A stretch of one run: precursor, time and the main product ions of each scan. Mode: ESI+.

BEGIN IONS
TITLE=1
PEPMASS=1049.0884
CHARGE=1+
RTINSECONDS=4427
95.0856 3
97.1016 2
109.1010 4
113.0601 4
123.1166 2
131.0700 11
327.2819 2
350.6769 2
517.3979 2
574.0508 1
592.6539 2
608.6293 1
629.5212 11
703.4752 2
880.7745 9
921.5331 2
935.8325 10
936.8377 100
954.9012 1
992.8975 46
1031.0483 3
1049.0898 45
END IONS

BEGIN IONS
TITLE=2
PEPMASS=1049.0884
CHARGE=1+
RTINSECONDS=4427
629.7372 3
665.0555 2
936.1586 3
937.1853 11
948.4312 2
966.4596 1
992.3472 13
993.2100 100
994.1772 2
1030.4352 3
1031.3536 8
1032.3527 1
END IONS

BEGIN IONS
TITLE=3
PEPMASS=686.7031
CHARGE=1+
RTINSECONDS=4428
343.2673 1
355.3185 1
413.4645 2
429.2293 5
430.3083 4
431.2830 10
432.2938 2
447.3673 1
475.8008 1
523.7069 4
555.9621 1
583.6980 1
584.9108 1
592.9261 100
594.2521 2
612.8629 1
626.6618 2
628.7690 2
629.9573 2
667.9416 6
668.8981 16
669.8603 3
END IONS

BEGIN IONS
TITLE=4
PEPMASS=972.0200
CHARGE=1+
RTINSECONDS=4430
648.8447 3
688.0021 5
689.8136 6
715.9349 12
898.2733 4
911.2401 3
912.2410 6
913.1718 3
914.2600 8
915.1462 40
916.2141 34
925.2483 3
926.2719 4
930.2587 3
935.5553 3
936.2672 16
937.3453 8
943.3279 3
944.3121 3
953.3193 31
954.2474 100
955.2534 64
END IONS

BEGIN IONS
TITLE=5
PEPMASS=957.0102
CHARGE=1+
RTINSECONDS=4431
634.9180 3
813.4246 2
881.2344 3
883.1750 4
896.3530 3
897.2584 5
899.2896 5
900.1283 6
901.1735 10
912.3337 4
914.2578 2
915.3376 3
920.1486 3
921.2103 16
922.2817 4
924.3777 3
925.3152 6
927.2947 2
929.2347 2
938.2250 25
939.2653 100
940.3345 37
END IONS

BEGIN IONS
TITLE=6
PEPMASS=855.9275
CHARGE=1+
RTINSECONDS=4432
505.8229 4
575.7979 3
589.8773 3
603.9005 4
617.9574 3
645.9252 4
673.8953 5
688.0176 5
730.1353 5
758.1732 4
772.0397 8
781.9751 3
786.1818 4
796.0917 6
798.1155 60
799.1433 3
800.2173 7
814.1323 14
820.1379 6
837.1719 7
838.1951 100
839.2771 7
END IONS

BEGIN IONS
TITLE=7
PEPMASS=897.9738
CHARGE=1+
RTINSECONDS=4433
603.7961 4
631.9712 4
645.9290 3
687.9572 3
729.9668 4
772.1617 6
782.0754 3
796.1694 3
800.1796 4
814.1624 6
822.2156 3
824.1930 4
828.2794 4
838.1808 5
840.2006 13
841.2034 4
842.1907 6
856.3035 8
862.1472 8
879.2697 21
880.2349 100
881.1954 9
END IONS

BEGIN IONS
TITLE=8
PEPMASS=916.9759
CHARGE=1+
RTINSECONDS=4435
538.9335 2
594.9048 7
632.9799 1
650.9333 5
824.2218 1
843.2815 3
864.2191 11
880.3352 1
882.1702 100
883.1283 2
898.2446 4
899.2632 14
900.2101 36
END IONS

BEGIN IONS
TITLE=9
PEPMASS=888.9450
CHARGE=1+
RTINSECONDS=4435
594.8333 7
854.1792 3
870.2493 1
871.2585 9
872.1968 100
873.1980 2
END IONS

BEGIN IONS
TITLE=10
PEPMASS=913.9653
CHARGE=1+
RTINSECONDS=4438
575.8109 2
816.1199 2
830.1454 2
838.1732 4
840.1732 2
854.1732 5
855.1915 4
856.1285 16
857.1215 2
858.0758 6
864.1910 4
867.0685 2
868.2122 3
870.1871 2
871.3372 2
872.2355 5
878.1565 14
881.2478 2
882.1829 5
895.3414 26
896.2000 100
897.1151 10
END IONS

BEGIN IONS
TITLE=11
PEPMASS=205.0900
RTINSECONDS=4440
78.9701 1
135.9760 5
148.0346 24
149.1699 100
157.2031 10
171.2205 2
178.9404 2
190.2109 7
END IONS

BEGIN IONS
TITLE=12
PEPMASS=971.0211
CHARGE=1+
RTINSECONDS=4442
687.8894 11
827.2050 3
897.2281 3
909.9904 2
911.3373 7
912.3137 3
913.2601 4
914.1553 21
915.2029 24
925.3553 4
926.3983 3
934.4885 3
935.3344 9
936.3014 15
938.4149 4
939.3571 4
941.4028 2
943.3468 2
952.3141 35
953.3094 88
954.2776 100
955.2230 3
END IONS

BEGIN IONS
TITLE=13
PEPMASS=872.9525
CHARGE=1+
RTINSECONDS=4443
560.8622 3
636.8796 22
687.8271 5
775.0549 8
789.0717 3
812.6143 4
814.0369 3
815.1288 16
816.1097 7
817.1473 8
823.0760 4
830.1752 4
831.1881 7
837.1520 6
838.1797 17
840.2300 3
841.2124 5
845.1997 4
854.2750 19
855.2013 100
856.1754 35
END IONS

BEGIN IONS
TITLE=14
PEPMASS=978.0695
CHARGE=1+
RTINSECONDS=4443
95.0857 4
97.1012 2
109.1012 3
111.1169 1
121.1009 1
123.0799 1
123.1167 3
132.1375 1
137.1321 2
296.3306 1
352.3931 2
534.5958 6
590.6595 11
594.6532 1
608.6669 3
664.7346 4
828.9247 7
846.9360 100
920.8084 2
921.8201 2
END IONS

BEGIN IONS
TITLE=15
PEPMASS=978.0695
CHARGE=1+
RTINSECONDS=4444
608.9542 1
665.0270 2
847.2521 100
848.1237 3
922.1338 1
942.1844 2
943.3090 1
959.3813 2
960.3350 18
END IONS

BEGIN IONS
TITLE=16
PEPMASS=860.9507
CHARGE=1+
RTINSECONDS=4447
548.8343 8
578.8396 5
592.9709 4
842.4906 16
843.2355 100
844.1715 100
END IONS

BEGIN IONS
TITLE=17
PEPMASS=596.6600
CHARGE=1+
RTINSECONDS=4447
359.7630 27
465.7455 31
536.3448 20
577.9290 100
578.8824 93
579.7980 33
END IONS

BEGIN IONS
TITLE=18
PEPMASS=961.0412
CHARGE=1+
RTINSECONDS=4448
606.8652 5
634.9828 4
635.9845 5
661.1293 3
661.9314 4
899.4271 8
900.3112 16
901.1858 7
901.9977 5
903.0840 4
904.2161 4
905.3145 5
908.3999 9
915.3871 4
924.3768 6
925.2745 11
926.2609 77
927.2607 4
930.2891 3
942.4408 40
943.4027 100
944.2539 77
END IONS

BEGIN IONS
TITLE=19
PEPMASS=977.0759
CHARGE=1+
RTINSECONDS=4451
577.7709 3
591.7776 1
605.9456 1
675.9059 3
677.8956 3
689.9410 1
703.9741 3
920.2649 1
921.1663 2
922.1497 6
928.3322 2
941.2648 11
942.2850 8
958.3314 7
959.3632 100
960.3730 6
END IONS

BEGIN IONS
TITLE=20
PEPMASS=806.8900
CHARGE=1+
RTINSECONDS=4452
244.2630 3
268.2998 2
269.3033 2
272.2949 8
273.2983 6
282.3157 13
283.3188 12
284.3210 2
296.3311 29
297.3347 27
298.3379 6
300.3260 100
301.3294 89
302.3326 20
328.3573 5
329.3609 5
356.3888 3
357.3921 4
708.7338 2
787.8826 5
788.8851 14
806.8981 78
END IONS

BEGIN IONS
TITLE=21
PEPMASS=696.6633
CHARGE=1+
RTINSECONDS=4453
109.1012 36
113.9349 37
123.9926 43
154.8297 37
162.9890 40
184.0733 45
221.0479 48
269.0271 35
273.7569 38
311.2951 69
352.3938 100
356.1710 32
440.4557 40
486.5679 40
510.5992 39
564.0172 48
END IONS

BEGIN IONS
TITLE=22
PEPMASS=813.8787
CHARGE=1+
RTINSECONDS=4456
184.1520 12
407.6763 6
435.7780 6
463.7695 6
491.7555 7
519.8292 8
533.7976 9
545.8833 8
547.9110 8
561.8220 8
575.8390 6
589.8707 7
603.8219 6
645.9704 9
688.0576 9
702.0444 7
716.0537 7
730.0117 9
744.1829 10
758.0519 9
796.0762 100
796.8601 14
END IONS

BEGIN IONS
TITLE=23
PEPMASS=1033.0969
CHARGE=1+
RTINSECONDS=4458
109.1007 13
135.1310 8
135.1377 9
141.1720 9
163.9287 10
184.0727 100
229.7936 10
307.0837 9
327.7943 10
365.6761 10
379.2798 10
452.9820 11
472.0599 9
598.6063 10
654.5367 10
708.8727 10
889.7337 13
976.8694 67
END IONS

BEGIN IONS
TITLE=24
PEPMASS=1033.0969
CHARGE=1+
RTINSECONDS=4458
574.8662 7
597.7482 7
753.0574 7
907.3086 7
962.3116 8
963.4576 9
970.3961 12
973.2118 13
975.3278 7
976.3236 7
977.2240 74
977.9504 13
980.3800 15
984.1714 17
996.9066 8
998.4594 29
999.9941 49
1000.8359 7
1007.3230 7
1014.6404 16
1015.3696 100
1016.2946 25
END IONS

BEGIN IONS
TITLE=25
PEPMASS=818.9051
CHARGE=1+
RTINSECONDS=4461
184.1345 18
506.8541 4
534.7239 5
562.8698 5
633.7686 4
663.6575 4
677.7565 3
758.8801 5
759.8083 4
760.9451 3
783.0026 3
800.3159 5
800.9746 100
802.0590 30
END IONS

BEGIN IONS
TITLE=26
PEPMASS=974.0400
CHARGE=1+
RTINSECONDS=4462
479.6843 4
618.8151 5
648.8693 5
677.1393 5
717.0605 6
718.1432 6
719.0557 4
901.3252 5
914.3939 6
916.3018 5
917.3470 5
918.2909 11
921.3644 9
937.5059 5
938.4647 8
939.3966 52
940.3970 5
943.3691 5
944.4963 6
955.3353 36
956.3315 87
957.2739 100
END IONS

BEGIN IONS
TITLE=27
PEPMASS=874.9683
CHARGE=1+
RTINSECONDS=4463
562.8717 21
590.9097 17
618.9539 16
857.2946 100
858.2800 93
END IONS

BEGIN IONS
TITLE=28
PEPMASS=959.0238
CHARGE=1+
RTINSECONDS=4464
538.8091 4
539.7764 1
867.1738 2
885.0482 1
886.2329 3
899.2142 2
900.2687 1
901.3931 1
907.2441 11
923.2257 1
925.1968 100
926.1552 2
930.3867 1
941.3481 7
942.3280 15
943.2430 32
END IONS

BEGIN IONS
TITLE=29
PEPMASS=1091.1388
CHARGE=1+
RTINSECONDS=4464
92.8900 2
95.0855 3
97.1012 2
106.1081 1
109.1013 5
113.0597 6
123.1168 3
131.0700 12
172.0810 1
384.3893 2
533.6750 1
569.1629 1
610.8948 1
629.5272 8
922.8248 9
977.8831 11
978.8842 100
1033.9520 3
1034.9446 49
1091.1454 42
END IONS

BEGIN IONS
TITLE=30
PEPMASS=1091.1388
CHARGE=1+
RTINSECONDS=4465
629.7520 3
978.4008 2
979.2085 11
990.3943 2
1008.4866 2
1034.2546 11
1035.2635 100
1036.3293 3
1037.5154 1
1072.6537 2
1073.5096 7
END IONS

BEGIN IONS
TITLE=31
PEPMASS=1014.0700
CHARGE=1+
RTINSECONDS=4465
123.1169 29
252.1288 13
454.6603 15
571.0540 14
935.7197 13
953.9440 15
957.9291 100
996.0732 34
END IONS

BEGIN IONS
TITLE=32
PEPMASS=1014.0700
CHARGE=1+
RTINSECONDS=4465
659.8674 3
745.0563 3
747.8722 3
898.0880 3
938.2855 3
940.3164 7
952.4048 3
954.2682 3
955.0933 5
956.3567 7
957.2513 9
958.2086 53
966.3534 4
968.3281 3
978.2748 12
979.3960 6
980.5409 3
982.4767 3
984.4307 3
995.3896 11
996.3137 100
997.2838 11
END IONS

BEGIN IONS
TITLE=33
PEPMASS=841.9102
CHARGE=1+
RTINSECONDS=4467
184.1343 6
505.7570 6
519.7775 7
533.7670 6
547.8062 7
575.8806 7
589.8531 7
602.0160 5
603.7899 6
617.8809 5
631.9380 7
659.9623 5
673.9080 8
687.9266 10
702.0162 5
715.9747 7
730.0267 10
744.1349 7
758.0477 7
786.1337 8
824.0911 100
825.0437 13
END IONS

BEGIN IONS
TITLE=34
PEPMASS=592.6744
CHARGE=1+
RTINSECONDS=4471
591.6634 26
592.3420 1
592.3859 1
592.4284 1
592.4725 1
592.5142 1
592.6741 100
592.8659 1
592.9076 1
592.9510 1
592.9955 1
END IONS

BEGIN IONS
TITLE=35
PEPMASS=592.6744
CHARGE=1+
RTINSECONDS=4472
591.9661 31
592.8983 100
END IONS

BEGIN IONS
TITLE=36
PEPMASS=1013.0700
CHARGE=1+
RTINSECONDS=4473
870.3247 3
900.4771 3
925.1823 5
927.4408 3
939.5000 4
940.9537 3
953.2678 7
954.2126 5
955.2955 4
957.2108 23
966.2976 5
967.2750 4
968.4209 3
971.2638 4
977.3948 13
978.4285 5
981.3606 7
983.4355 3
985.3694 4
994.7441 10
995.4049 100
996.3223 14
END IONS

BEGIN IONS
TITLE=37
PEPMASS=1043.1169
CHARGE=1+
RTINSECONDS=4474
575.7726 5
629.8419 3
687.8284 7
716.0920 6
717.9381 7
743.9438 12
745.9800 4
770.0114 4
771.9894 16
983.0273 9
984.1698 3
985.4019 3
986.2804 4
987.3385 15
990.0731 3
996.4338 16
997.3947 5
1007.3882 7
1008.5583 6
1011.4216 7
1025.3778 100
1026.3276 29
END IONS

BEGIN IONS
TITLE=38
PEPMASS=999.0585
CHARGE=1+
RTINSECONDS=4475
243.2815 4
285.3170 2
561.8431 2
659.9614 3
790.1113 2
873.9780 2
882.1530 3
912.2194 2
940.2858 6
942.4821 3
944.2223 7
958.3450 2
964.2361 11
965.2633 6
968.4354 6
981.3422 4
982.3315 100
983.3237 10
END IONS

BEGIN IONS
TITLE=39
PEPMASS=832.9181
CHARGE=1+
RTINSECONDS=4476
97.1012 2
111.1175 1
152.0402 1
164.2082 1
184.0730 12
272.2947 8
282.3147 5
296.3304 2
298.3088 2
300.3256 29
324.3646 2
328.3567 14
338.3780 2
352.3976 2
356.3885 12
360.8600 1
467.8860 1
483.7876 1
718.1608 1
732.4660 2
814.9046 7
832.9208 100
END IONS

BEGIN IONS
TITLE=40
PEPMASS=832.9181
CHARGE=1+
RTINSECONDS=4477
184.1945 10
281.3505 3
355.3708 13
426.7096 3
477.7341 3
533.8101 3
562.9154 3
572.7456 3
576.8765 3
579.1487 7
580.6473 3
730.8389 4
772.8661 8
774.9474 3
787.4313 7
789.0135 3
798.0576 5
801.0458 4
805.1960 3
814.1885 13
815.1361 100
816.1969 61
END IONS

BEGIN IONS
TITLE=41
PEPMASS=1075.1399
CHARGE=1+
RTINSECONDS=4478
809.0811 5
998.1564 45
1004.3647 10
1005.4944 5
1010.2798 5
1012.3710 12
1015.1207 5
1017.3674 10
1018.5323 17
1019.2424 61
1020.1636 7
1022.3495 9
1028.0415 100
1029.2234 7
1032.2684 5
1039.3693 10
1040.4893 32
1045.5229 4
1056.4921 15
1057.3816 84
1058.4204 36
1059.3733 8
END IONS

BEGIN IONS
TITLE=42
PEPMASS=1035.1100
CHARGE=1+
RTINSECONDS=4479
614.8224 7
615.8784 4
665.0345 26
665.9761 31
825.1914 4
923.2220 5
928.3802 5
937.3656 7
960.7137 4
967.2830 4
969.5786 5
975.2966 8
977.3615 10
978.3040 8
979.2828 96
980.3556 4
992.0986 5
1000.3212 8
1001.5004 22
1002.2903 5
1017.2959 100
1018.2345 16
END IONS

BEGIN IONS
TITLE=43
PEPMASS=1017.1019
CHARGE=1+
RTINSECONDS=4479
95.0848 12
97.1013 11
97.9617 10
102.0265 9
111.8517 10
162.0974 9
184.0743 20
217.1215 28
311.9867 10
338.7264 9
606.6526 100
624.4889 12
961.8588 31
999.0783 23
END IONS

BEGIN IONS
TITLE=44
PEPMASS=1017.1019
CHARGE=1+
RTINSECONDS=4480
551.2574 4
606.8508 44
607.6882 10
631.9233 4
691.9430 4
717.9734 8
743.9883 4
745.9845 4
765.1237 4
933.3414 7
938.3584 5
942.9537 4
954.2802 4
957.1085 11
959.1285 7
961.3306 12
962.2301 21
974.8883 7
981.3607 5
982.4449 20
999.2736 100
1000.2744 31
END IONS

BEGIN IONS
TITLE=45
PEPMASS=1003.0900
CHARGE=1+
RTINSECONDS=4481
480.5573 4
571.9073 4
635.0773 6
646.9109 5
695.0432 4
886.1001 5
931.9884 4
942.7019 7
943.6229 9
946.4199 5
947.4558 11
950.4095 6
957.4963 5
961.2849 8
967.3253 9
968.3497 18
969.7015 4
971.6150 5
973.2316 6
975.3895 5
985.3041 100
986.2867 27
END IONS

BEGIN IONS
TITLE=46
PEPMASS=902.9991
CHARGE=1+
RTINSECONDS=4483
547.8513 9
575.8627 7
589.8574 4
590.9599 8
594.9440 14
603.7592 37
647.1820 4
647.9285 5
650.9291 8
665.9208 17
666.9836 43
842.9464 8
845.1495 10
853.3517 3
868.2141 8
873.2638 4
884.2942 30
885.2697 73
886.1934 100
END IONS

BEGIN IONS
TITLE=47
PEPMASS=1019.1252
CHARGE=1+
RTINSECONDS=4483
110.1165 61
188.1353 84
261.9987 66
335.7988 72
353.3128 74
477.7328 73
497.5302 79
621.7086 90
737.9918 85
845.1135 73
852.8287 77
887.3365 69
904.4371 93
957.6518 73
1001.0673 100
1003.8478 79
END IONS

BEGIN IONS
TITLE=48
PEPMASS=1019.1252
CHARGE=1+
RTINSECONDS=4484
556.6230 1
607.9022 1
608.9465 2
620.9137 2
662.8459 2
877.8185 2
922.0536 3
948.5631 1
954.4595 1
955.3043 1
959.2352 2
961.3715 2
963.1949 7
964.1691 5
966.3215 2
970.2811 3
981.8649 2
983.2843 7
984.3711 7
1000.7338 14
1001.3483 100
1002.3339 6
END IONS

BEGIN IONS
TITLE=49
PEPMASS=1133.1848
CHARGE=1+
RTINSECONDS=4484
524.8398 4
525.8368 4
552.8144 5
553.8697 5
580.9105 2
581.8941 5
608.7695 4
609.9461 3
629.6375 4
666.0701 2
936.9304 2
1021.2058 10
1035.3677 2
1073.3735 2
1074.2513 2
1075.3679 2
1076.4810 8
1077.2767 100
1078.2335 2
1078.8411 3
1115.3551 36
1116.2778 5
END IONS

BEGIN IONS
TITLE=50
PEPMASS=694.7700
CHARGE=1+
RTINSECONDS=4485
338.3786 3
339.3824 3
352.3944 50
353.3979 61
354.4008 7
356.3892 6
357.3926 7
366.4104 3
367.4135 4
380.4258 49
381.4294 70
382.4326 9
384.4209 6
385.4241 8
675.7589 69
676.7624 22
693.2479 2
694.7726 100
END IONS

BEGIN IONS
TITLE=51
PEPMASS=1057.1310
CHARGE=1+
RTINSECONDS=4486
981.3860 4
983.6108 4
985.2916 4
987.3278 5
995.2639 3
997.3457 5
998.5361 4
999.3613 6
1000.4175 11
1001.2987 46
1002.2677 4
1004.4277 4
1012.7606 7
1015.1825 4
1021.4889 11
1022.4227 9
1023.3870 4
1025.4037 4
1027.4304 4
1029.4994 4
1039.3702 100
1040.4606 14
END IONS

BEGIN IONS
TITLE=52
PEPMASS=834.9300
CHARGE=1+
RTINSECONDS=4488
268.3001 2
272.2947 8
273.2982 5
282.3158 2
283.3188 1
296.3311 4
297.3345 4
300.3260 19
301.3294 15
302.3324 3
324.3624 2
325.3661 2
328.3571 6
329.3607 6
352.3937 1
353.3968 2
356.3889 6
357.3921 7
358.3953 2
815.9117 3
816.9169 5
834.9288 100
END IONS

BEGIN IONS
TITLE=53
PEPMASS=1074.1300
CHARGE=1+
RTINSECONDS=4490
527.6943 7
716.8872 7
717.9364 16
719.1266 12
747.0177 8
773.1251 7
774.0488 8
817.1251 13
818.1530 16
822.0719 15
947.7203 7
1001.5157 7
1011.3755 61
1016.3107 7
1018.2399 61
1028.5190 7
1030.2450 10
1038.4421 15
1039.4783 33
1055.7213 30
1056.4597 100
1057.4456 45
END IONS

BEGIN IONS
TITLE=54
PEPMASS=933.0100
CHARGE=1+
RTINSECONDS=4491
201.1408 3
259.2686 5
575.8970 2
576.9217 5
578.9106 1
606.9320 2
632.8903 4
633.8521 2
665.3092 1
845.2222 2
870.2795 1
873.0237 3
873.8220 2
880.3203 2
897.3986 2
898.3445 4
901.2262 2
903.4370 1
914.5177 9
915.3517 20
916.2374 100
917.0358 2
END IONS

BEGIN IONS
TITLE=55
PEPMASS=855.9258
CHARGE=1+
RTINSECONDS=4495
505.7451 6
558.6805 6
559.7758 5
561.7100 9
575.9144 5
587.9404 8
589.9111 6
603.9331 7
617.8727 7
646.0212 6
659.9858 5
674.0168 6
688.0229 7
716.1373 6
744.0137 7
772.0233 8
786.1200 6
795.9807 7
798.1079 7
800.0718 5
838.1273 100
839.0902 14
END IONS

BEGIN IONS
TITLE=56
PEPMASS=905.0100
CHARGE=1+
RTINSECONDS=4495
296.3315 4
297.3344 3
352.3943 9
353.3977 6
576.6450 3
577.6488 6
590.6600 32
591.6633 66
592.6672 14
594.6545 4
595.6573 9
619.6952 3
633.7110 3
646.7222 11
647.7260 32
648.7297 9
650.7164 2
651.7225 3
806.8528 3
885.9910 42
886.9951 17
905.0156 100
END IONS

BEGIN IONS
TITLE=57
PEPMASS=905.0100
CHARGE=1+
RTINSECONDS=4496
591.9264 22
605.7313 23
886.2816 90
887.2723 93
888.2458 100
END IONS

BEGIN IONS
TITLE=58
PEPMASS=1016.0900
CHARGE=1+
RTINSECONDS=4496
103.9403 12
144.8992 12
184.0720 14
212.8702 13
217.1216 100
236.2126 13
284.3568 13
396.2341 14
468.7599 11
529.0251 12
591.4349 12
615.8262 14
987.1058 13
998.0905 52
END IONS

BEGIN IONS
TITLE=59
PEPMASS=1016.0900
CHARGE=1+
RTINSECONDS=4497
539.8044 2
588.9349 3
692.0208 3
848.0939 2
900.0312 4
938.1799 3
941.8491 4
943.6687 3
955.7190 6
956.5354 7
958.0287 5
960.3118 8
963.4000 3
970.3967 3
980.3590 7
981.3723 17
983.8406 3
984.7310 3
986.0844 5
998.2540 100
999.3044 23
1007.6206 3
END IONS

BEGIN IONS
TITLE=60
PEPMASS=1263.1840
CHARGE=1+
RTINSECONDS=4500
410.6838 5
524.7831 6
598.0810 6
613.7810 5
887.2012 7
961.3500 12
994.1359 8
1011.8917 6
1081.1339 6
1134.7162 9
1137.3523 5
1150.3680 12
1165.4958 10
1176.6677 9
1190.4600 10
1204.8081 12
1218.5801 8
1234.3693 10
1236.1669 6
1246.3943 100
1247.6168 97
1248.3047 6
END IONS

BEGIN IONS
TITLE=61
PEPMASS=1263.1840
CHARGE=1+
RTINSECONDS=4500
503.7453 6
545.9666 10
557.9984 9
613.7811 12
652.7288 8
756.0219 7
919.3186 6
942.1935 7
1022.2905 11
1135.6357 7
1203.5654 20
1204.9221 15
1207.7164 8
1217.7311 13
1218.6686 9
1219.6466 7
1232.5916 7
1233.5322 13
1244.7797 31
1245.5619 71
1246.6279 100
1247.6031 14
END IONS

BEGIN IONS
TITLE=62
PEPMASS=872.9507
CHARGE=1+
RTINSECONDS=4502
95.0855 2
103.0780 1
109.1014 2
111.1173 2
125.0005 1
164.1345 1
176.8077 1
184.0732 47
185.0771 2
200.8773 1
210.2117 1
218.7628 1
222.0658 1
340.3609 2
356.3889 1
598.1808 1
623.9045 1
685.3161 1
726.2005 1
810.5790 1
854.9204 4
872.9512 100
END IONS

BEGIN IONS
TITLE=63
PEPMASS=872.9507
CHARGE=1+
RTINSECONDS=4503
184.1775 7
254.2463 3
547.7526 4
549.7086 4
573.8410 5
575.8328 5
599.7462 3
601.8749 3
603.8387 4
604.8508 7
636.8913 49
687.8190 27
813.0074 6
814.0184 5
815.0341 9
816.1160 4
817.0518 4
837.0983 9
838.1453 12
855.0824 100
856.1372 84
856.9933 6
END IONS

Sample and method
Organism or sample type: Homo sapiens
Acquired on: LTQ Orbitrap Velos
Preparation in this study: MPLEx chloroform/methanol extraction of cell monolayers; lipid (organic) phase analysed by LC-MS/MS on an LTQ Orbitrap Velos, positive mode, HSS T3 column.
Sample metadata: treatment: icMERS-CoV infection; time: 36 h; method: lipidomics LC-MS/MS positive mode, HSS T3 column, LTQ Orbitrap Velos; material: primary human airway epithelial cells
Project: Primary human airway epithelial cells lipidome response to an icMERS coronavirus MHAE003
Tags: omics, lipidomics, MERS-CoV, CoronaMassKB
